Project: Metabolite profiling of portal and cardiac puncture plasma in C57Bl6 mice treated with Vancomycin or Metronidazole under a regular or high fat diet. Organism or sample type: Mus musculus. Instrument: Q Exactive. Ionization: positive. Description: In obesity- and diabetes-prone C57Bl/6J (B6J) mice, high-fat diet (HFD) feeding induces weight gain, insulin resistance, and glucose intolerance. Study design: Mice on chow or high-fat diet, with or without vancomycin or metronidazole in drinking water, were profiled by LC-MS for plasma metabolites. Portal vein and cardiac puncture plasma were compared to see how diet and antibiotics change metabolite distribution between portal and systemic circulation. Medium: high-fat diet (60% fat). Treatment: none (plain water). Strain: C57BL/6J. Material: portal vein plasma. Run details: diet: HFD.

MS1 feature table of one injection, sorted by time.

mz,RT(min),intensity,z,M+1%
788.514,5.53,2.2e5,1,62
80.024,5.53,2.1e6,-,-
333.199,5.53,3.2e5,-,-
749.018,5.53,2.1e5,-,-
790.530,5.54,1.8e6,1,52
215.092,5.54,1.7e6,-,-
344.225,5.54,1.9e6,-,-
327.199,5.54,2.7e5,-,-
724.521,5.55,2.7e6,1,51
792.546,5.55,2.1e6,1,47
74.096,5.55,1.7e6,-,-
140.106,5.55,2.3e5,-,-
136.061,5.55,3.4e5,-,-
446.293,5.55,3.2e5,1,21
505.024,5.55,3.0e5,3,94
360.336,5.56,9.6e5,1,25
782.598,5.56,1.2e6,1,58
428.246,5.56,4.7e5,1,17
85.393,5.56,1.8e5,-,-
387.355,5.56,1.8e5,-,-
388.391,5.56,4.2e5,1,43
214.084,5.56,1.9e5,-,-
558.394,5.57,2.1e5,-,-
267.153,5.58,3.2e5,-,-
80.020,5.58,7.7e5,-,-
84.945,5.58,2.5e5,-,-
762.499,5.58,2.4e5,1,52
562.376,5.58,1.9e5,-,-
754.567,5.59,2.8e6,1,46
750.536,5.59,2.4e6,1,48
784.607,5.59,2.1e5,-,-
186.075,5.59,2.1e5,-,-
485.676,5.59,1.9e5,3,64
780.581,5.59,9.2e5,1,53
728.552,5.59,7.2e5,1,43
639.442,5.59,3.8e5,2,69
474.203,5.59,2.8e5,-,-
559.388,5.59,2.8e5,2,56
539.047,5.59,2.8e5,3,86
719.998,5.60,2.7e5,2,43
726.537,5.60,7.3e5,1,45
738.500,5.60,1.9e5,1,45
342.370,5.60,1.9e5,1,33
262.178,5.61,2.1e5,1,22
771.561,5.61,1.9e5,-,-
745.492,5.62,5.6e5,-,-
719.496,5.62,3.1e5,-,-
700.521,5.62,5.3e5,1,52
307.163,5.62,2.9e5,1,24
746.495,5.63,2.5e5,-,-
742.532,5.64,2.8e6,1,42
391.281,5.64,1.9e5,-,-
758.598,5.64,5.6e5,1,51
366.289,5.64,5.4e5,1,27
173.091,5.64,3.4e5,-,-
520.034,5.64,3.0e5,-,-
276.068,5.64,2.7e5,-,-
516.299,5.64,2.4e5,-,-
82.726,5.64,2.1e5,-,-
185.127,5.64,6.8e5,1,10
690.977,5.65,3.2e5,-,-
581.329,5.65,4.5e5,1,38
610.421,5.65,2.8e5,2,72
504.335,5.65,2.0e5,1,35
760.612,5.66,2.5e5,1,43
730.568,5.66,1.8e6,1,51
216.084,5.66,7.1e5,1,14
348.323,5.66,2.1e5,1,25
136.111,5.67,2.0e5,-,-
718.531,5.67,9.3e5,1,37
732.583,5.67,8.9e5,1,41
394.182,5.67,1.9e5,1,22
450.314,5.67,1.7e5,-,-
716.516,5.68,2.8e6,1,43
74.096,5.68,2.0e6,-,-
270.313,5.68,4.8e5,1,26
690.475,5.68,3.7e5,-,-
226.142,5.68,2.4e5,1,8
714.501,5.68,2.0e5,-,-
770.528,5.68,1.9e5,2,79
530.368,5.68,1.7e5,1,13
702.537,5.68,4.1e5,1,45
519.699,5.68,3.2e5,1,25
254.158,5.68,3.1e5,-,-
571.425,5.68,2.1e5,2,48
677.241,5.69,4.8e5,1,39
704.552,5.69,3.5e5,1,47
661.456,5.69,3.0e5,-,-
573.403,5.69,2.2e5,-,-
80.020,5.70,7.1e5,-,-
122.096,5.70,3.2e5,-,-
141.958,5.71,1.6e6,-,-
172.955,5.71,1.5e6,-,-
110.019,5.71,1.4e6,-,-
98.511,5.71,9.1e5,-,-
159.968,5.71,5.2e5,-,-
180.086,5.71,4.9e5,-,-
203.052,5.71,4.7e5,-,-
184.985,5.71,3.8e5,-,-
162.075,5.71,3.2e5,-,-
520.368,5.71,1.8e5,-,-
153.065,5.71,1.7e5,-,-
340.355,5.71,1.5e6,1,21
262.178,5.72,3.3e5,1,19
374.339,5.72,3.6e5,1,37
81.025,5.72,1.8e5,-,-
496.216,5.72,4.3e5,-,-
553.722,5.72,3.0e5,3,77
661.957,5.72,2.3e5,2,58
141.000,5.73,3.6e5,-,-
500.352,5.73,3.1e5,-,-
468.438,5.73,3.9e5,1,33
361.271,5.74,3.5e5,1,28
81.025,5.74,1.9e5,-,-
621.299,5.74,1.8e5,1,33
421.293,5.74,1.8e5,2,44
335.092,5.75,2.3e5,1,24
742.011,5.75,1.8e5,-,-
632.435,5.76,2.6e5,-,-
417.072,5.76,2.7e5,1,21
712.488,5.76,2.5e5,-,-
500.686,5.76,2.4e5,3,48
296.043,5.76,2.3e5,-,-
130.158,5.76,1.6e6,-,-
79.018,5.76,6.4e5,-,-
365.241,5.76,2.4e5,1,24
581.402,5.76,2.3e5,2,65
501.348,5.76,1.9e5,2,52
481.005,5.77,1.9e5,-,-
368.422,5.77,2.6e6,1,26
712.990,5.78,1.9e5,-,-
312.324,5.78,3.3e5,1,23
788.536,5.79,1.7e5,1,47
346.308,5.79,1.5e6,1,27
440.407,5.79,7.9e5,1,30
534.375,5.79,3.0e5,3,91
314.339,5.79,2.1e5,1,20
516.191,5.80,1.0e6,1,28
496.204,5.80,4.7e5,1,41
286.308,5.80,2.0e5,1,26
481.339,5.80,1.7e5,-,-
528.151,5.80,2.0e5,-,-
615.175,5.80,1.9e5,1,47
112.050,5.80,5.6e5,-,-
258.107,5.80,4.5e5,-,-
173.091,5.81,6.3e5,-,-
228.267,5.82,9.9e5,1,16
342.370,5.82,8.8e5,1,25
515.362,5.82,3.2e5,-,-
593.438,5.82,1.9e5,2,65
80.024,5.83,1.5e6,-,-
340.391,5.83,5.5e5,1,28
490.319,5.83,3.1e5,-,-
763.521,5.83,2.4e5,2,56
372.241,5.83,2.2e5,1,32
74.096,5.84,2.9e6,-,-
388.251,5.84,1.9e6,1,17
258.220,5.84,2.8e5,-,-
568.396,5.84,2.6e5,3,78
587.744,5.84,1.8e5,-,-
515.028,5.84,3.8e5,-,-
358.225,5.84,1.9e5,-,-
171.148,5.85,5.1e5,-,-
335.092,5.85,1.8e5,-,-
166.071,5.85,2.1e6,1,6
683.468,5.85,2.4e5,1,37
188.053,5.86,2.0e5,-,-
258.277,5.86,5.5e5,1,19
337.210,5.86,3.3e5,-,-
139.049,5.87,7.6e5,1,7
500.303,5.87,2.5e5,-,-
242.283,5.87,2.5e5,1,23
472.272,5.87,1.1e6,1,22
477.228,5.87,1.8e5,1,28
312.360,5.88,6.0e5,1,27
203.052,5.88,5.7e5,-,-
173.077,5.88,2.5e5,-,-
116.106,5.88,1.7e5,-,-
298.345,5.88,2.7e5,1,26
205.067,5.88,1.8e5,-,-
300.287,5.88,7.2e5,1,19
244.077,5.88,6.5e5,-,-
186.221,5.88,2.9e5,-,-
318.277,5.88,2.9e5,1,29
496.014,5.88,2.0e5,-,-
277.087,5.88,1.8e5,-,-
74.096,5.89,2.9e6,-,-
200.236,5.89,1.5e6,1,14
169.075,5.89,3.2e5,-,-
211.043,5.89,1.8e5,-,-
549.050,5.89,2.5e5,3,103
328.319,5.89,2.3e5,1,25
314.339,5.90,1.9e5,-,-
74.096,5.90,2.8e6,-,-
302.303,5.90,4.3e5,1,18
430.386,5.91,2.3e5,1,26
271.204,5.91,1.7e5,-,-
348.323,5.92,6.1e5,1,21
245.184,5.93,5.9e5,1,16
602.753,5.93,1.8e5,-,-
443.306,5.93,2.0e5,-,-
734.502,5.93,2.0e5,-,-
284.329,5.93,6.2e5,-,-
523.361,5.93,2.1e5,-,-
216.031,5.94,1.6e6,-,-
226.142,5.94,4.0e5,1,14
150.127,5.94,1.9e5,-,-
583.072,5.94,1.8e5,-,-
560.324,5.94,2.9e5,-,-
495.680,5.94,2.7e5,-,-
463.472,5.94,2.3e5,1,33
298.182,5.94,2.0e5,-,-
792.547,5.94,1.9e5,1,46
231.115,5.95,6.6e5,-,-
530.037,5.95,2.5e5,-,-
230.246,5.95,9.3e5,-,-
146.979,5.96,1.2e6,1,6
231.169,5.96,9.8e5,1,14
369.136,5.96,3.9e5,1,20
529.703,5.96,3.1e5,-,-
615.450,5.96,2.1e5,2,64
402.355,5.96,2.0e5,1,28
74.096,5.97,2.9e6,-,-
331.037,5.97,5.7e5,-,-
278.246,5.97,2.4e5,-,-
583.406,5.97,1.8e5,3,60
144.981,5.97,2.0e6,-,-
314.303,5.98,2.3e5,1,21
172.205,5.98,2.2e5,1,10
339.204,5.99,5.2e5,1,24
87.055,5.99,2.4e5,-,-
705.481,5.99,1.7e5,1,51
563.724,5.99,2.5e5,-,-
218.047,6.00,1.4e6,1,10
101.070,6.00,4.5e5,-,-
509.157,6.01,9.0e5,1,23
414.285,6.01,2.0e5,2,52
330.244,6.01,1.8e5,-,-
282.047,6.01,2.1e5,-,-
630.165,6.02,4.0e5,1,41
217.153,6.03,1.4e6,1,13
182.189,6.03,2.4e5,-,-
465.811,6.03,1.2e6,-,-
463.813,6.03,4.0e5,-,-
103.053,6.03,2.3e5,-,-
173.200,6.03,1.8e5,-,-
506.838,6.03,1.7e5,-,-
467.809,6.04,1.2e6,1,11
186.221,6.04,4.4e5,-,-
193.099,6.04,2.6e5,-,-
202.215,6.04,5.4e5,1,13
584.287,6.04,2.5e5,-,-
353.220,6.05,1.6e6,1,23
510.355,6.05,2.6e5,3,82
773.154,6.05,1.9e6,1,43
409.063,6.05,1.5e6,1,19
425.038,6.05,4.2e5,-,-
103.053,6.05,3.6e5,-,-
306.240,6.05,1.8e5,-,-
96.769,6.05,6.9e5,-,-
139.020,6.05,5.8e5,-,-
391.072,6.05,4.5e5,1,25
135.101,6.05,3.0e5,-,-
167.014,6.05,2.4e5,-,-
564.059,6.05,2.3e5,-,-
74.096,6.06,2.2e6,-,-
79.021,6.06,9.2e5,-,-
579.212,6.07,2.3e5,-,-
676.459,6.07,1.7e5,-,-
302.212,6.07,2.6e6,1,19
544.713,6.07,3.0e5,-,-
139.122,6.08,3.3e5,-,-
285.186,6.08,2.0e5,-,-
276.169,6.08,2.0e5,-,-
130.164,6.08,4.6e5,-,-
534.345,6.08,3.1e5,1,37
637.463,6.08,1.9e5,2,64
196.153,6.09,1.9e5,-,-
228.267,6.09,2.7e6,1,16
544.379,6.09,2.4e5,-,-
198.184,6.09,4.9e5,-,-
432.277,6.10,1.7e6,1,23
250.078,6.10,1.3e6,1,12
202.052,6.10,7.7e5,1,9
183.091,6.10,2.8e5,1,16
172.205,6.10,2.4e5,-,-
81.017,6.11,2.2e6,1,4
163.132,6.11,6.9e5,-,-
300.197,6.11,2.3e6,1,19
437.233,6.11,2.0e5,1,26
430.227,6.12,4.1e5,1,20
274.089,6.12,9.5e5,1,15
150.127,6.12,3.4e5,1,12
254.210,6.13,1.7e6,1,17
628.324,6.13,6.7e5,1,32
477.167,6.13,2.3e5,1,19
455.186,6.13,2.7e6,1,21
228.096,6.13,8.6e5,1,14
118.086,6.13,6.5e5,-,-
167.153,6.13,3.2e5,-,-
300.287,6.13,3.1e5,1,22
223.106,6.13,1.0e6,1,11
173.106,6.13,6.5e5,-,-
124.086,6.13,4.6e5,-,-
152.070,6.13,2.0e5,-,-
517.302,6.14,4.7e5,1,21
521.254,6.14,3.4e5,1,30
136.111,6.15,2.4e6,1,9
80.020,6.15,3.6e5,-,-
173.077,6.15,3.2e5,-,-
100.111,6.15,2.9e5,-,-
544.330,6.15,2.7e5,1,30
390.654,6.15,2.0e5,2,48
516.299,6.16,1.8e6,-,-
102.127,6.16,3.5e5,-,-
276.197,6.16,3.2e5,-,-
292.225,6.16,2.1e5,-,-
115.122,6.16,2.0e5,-,-
525.031,6.16,1.8e5,-,-
124.075,6.17,3.2e5,-,-
86.059,6.17,6.3e5,-,-
79.023,6.17,3.5e5,-,-
604.349,6.18,3.4e5,-,-
145.169,6.18,3.0e5,-,-
144.174,6.18,2.7e5,-,-
150.057,6.18,2.9e6,-,-
365.102,6.18,2.0e6,1,17
81.017,6.18,1.6e6,-,-
127.072,6.18,1.3e6,-,-
146.979,6.18,1.0e6,-,-
274.181,6.18,1.0e6,1,16
217.103,6.18,2.5e5,-,-
152.053,6.18,2.3e5,-,-
232.062,6.19,1.8e6,1,13
156.056,6.19,3.5e5,-,-
189.122,6.19,3.1e5,-,-
343.121,6.19,2.0e6,1,16
77.037,6.19,7.0e5,-,-
546.162,6.19,5.0e5,-,-
474.203,6.20,1.1e6,1,26
354.135,6.20,9.6e5,-,-
150.057,6.21,1.9e6,-,-
248.073,6.21,5.9e5,-,-
77.037,6.21,1.6e6,-,-
78.045,6.22,1.9e6,-,-
282.061,6.22,1.8e6,-,-
105.064,6.23,2.4e6,-,-
208.042,6.23,2.3e6,-,-
91.053,6.23,1.5e6,-,-
77.037,6.24,2.6e6,-,-
120.056,6.24,1.1e6,-,-
160.061,6.24,9.8e5,-,-
640.020,6.25,2.2e6,-,-
533.288,6.25,1.1e6,-,-
160.001,6.25,2.5e6,-,-
408.298,6.25,2.1e6,-,-
107.049,6.25,9.2e5,-,-
454.075,6.26,2.9e6,-,-
640.010,6.26,2.3e6,-,-
398.030,6.28,2.1e6,-,-
160.004,6.28,1.7e6,-,-
526.290,6.30,2.7e6,-,-
108.011,6.30,2.3e6,-,-
158.026,6.30,1.1e6,-,-
127.019,6.30,1.0e6,-,-
501.063,6.30,2.1e6,-,-
376.048,6.30,1.8e6,-,-
167.048,6.30,2.3e6,-,-
127.021,6.30,2.1e6,-,-
626.075,6.30,1.2e6,-,-
130.158,6.31,8.2e5,-,-
273.017,6.31,6.5e5,-,-
143.048,6.31,5.8e5,-,-
167.153,6.31,4.3e5,-,-
309.178,6.31,3.8e5,-,-
319.109,6.31,5.9e5,-,-
240.179,6.31,3.3e5,-,-
286.272,6.32,5.0e5,-,-
204.078,6.32,4.9e5,-,-
146.980,6.33,5.5e5,-,-
198.184,6.33,4.6e5,-,-
149.999,6.33,3.5e5,-,-
115.122,6.33,2.4e5,-,-
77.038,6.33,2.2e5,-,-
341.081,6.33,2.2e5,-,-
608.084,6.33,2.0e5,-,-
524.272,6.33,1.9e5,-,-
631.909,6.33,1.9e5,-,-
215.092,6.33,1.9e6,-,-
144.981,6.33,8.2e5,-,-
163.132,6.33,7.9e5,-,-
139.122,6.33,3.6e5,-,-
122.096,6.33,3.6e5,-,-
169.985,6.34,9.2e5,-,-
124.086,6.34,5.3e5,-,-
171.185,6.34,4.4e5,-,-
257.093,6.34,3.9e5,-,-
103.053,6.34,3.8e5,-,-
467.295,6.34,2.5e5,-,-
199.041,6.34,2.1e5,-,-
